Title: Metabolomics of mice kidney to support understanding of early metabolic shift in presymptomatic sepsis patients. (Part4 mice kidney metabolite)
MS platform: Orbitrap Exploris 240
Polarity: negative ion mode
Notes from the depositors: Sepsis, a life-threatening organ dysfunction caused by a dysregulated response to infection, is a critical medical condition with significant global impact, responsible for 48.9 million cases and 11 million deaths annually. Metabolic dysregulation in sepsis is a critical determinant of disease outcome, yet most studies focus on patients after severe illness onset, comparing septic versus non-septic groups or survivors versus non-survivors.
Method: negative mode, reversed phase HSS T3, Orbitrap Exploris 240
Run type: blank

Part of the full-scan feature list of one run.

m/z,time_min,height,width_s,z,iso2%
669.750,12.74,2.7e4,5,-,-
263.866,12.75,5.2e4,64,-,-
246.908,12.75,3.7e4,17,-,-
238.858,12.75,2.8e4,5,-,-
191.937,12.75,2.6e4,7,-,-
500.784,12.76,4.4e4,23,-,-
793.690,12.76,4.1e4,62,-,-
162.934,12.76,4.0e4,53,-,-
667.704,12.76,3.2e4,4,-,-
464.803,12.76,3.1e4,4,-,-
407.879,12.76,3.0e4,7,-,-
223.902,12.77,1.1e5,8,-,-
480.811,12.77,5.2e4,187,-,-
223.951,12.77,5.0e4,106,-,-
261.881,12.77,3.5e4,8,-,-
523.813,12.77,3.0e4,7,-,-
374.132,12.77,2.6e4,5,-,-
191.932,12.78,4.5e4,24,-,-
203.074,12.78,2.4e4,7,-,-
290.890,12.79,4.1e4,6,-,-
146.884,12.79,3.4e4,48,-,-
166.994,12.79,3.3e4,10,-,-
229.862,12.79,3.3e4,11,-,-
187.904,12.79,2.5e4,4,-,-
437.814,12.81,3.0e4,16,-,-
463.890,12.82,4.6e4,38,-,-
518.831,12.82,4.3e4,21,-,-
330.899,12.82,3.1e4,16,-,-
233.890,12.82,3.1e4,12,-,-
202.929,12.83,4.7e4,9,-,-
114.949,12.83,4.7e4,64,-,-
216.870,12.83,3.7e4,13,-,-
135.895,12.83,3.5e4,20,-,-
119.033,12.83,2.5e4,5,-,-
209.923,12.84,9.2e4,11,-,-
644.850,12.84,3.6e4,12,-,-
190.888,12.84,3.3e4,8,-,-
178.904,12.84,3.0e4,7,-,-
201.859,12.85,4.6e4,6,-,-
215.934,12.85,4.2e4,7,-,-
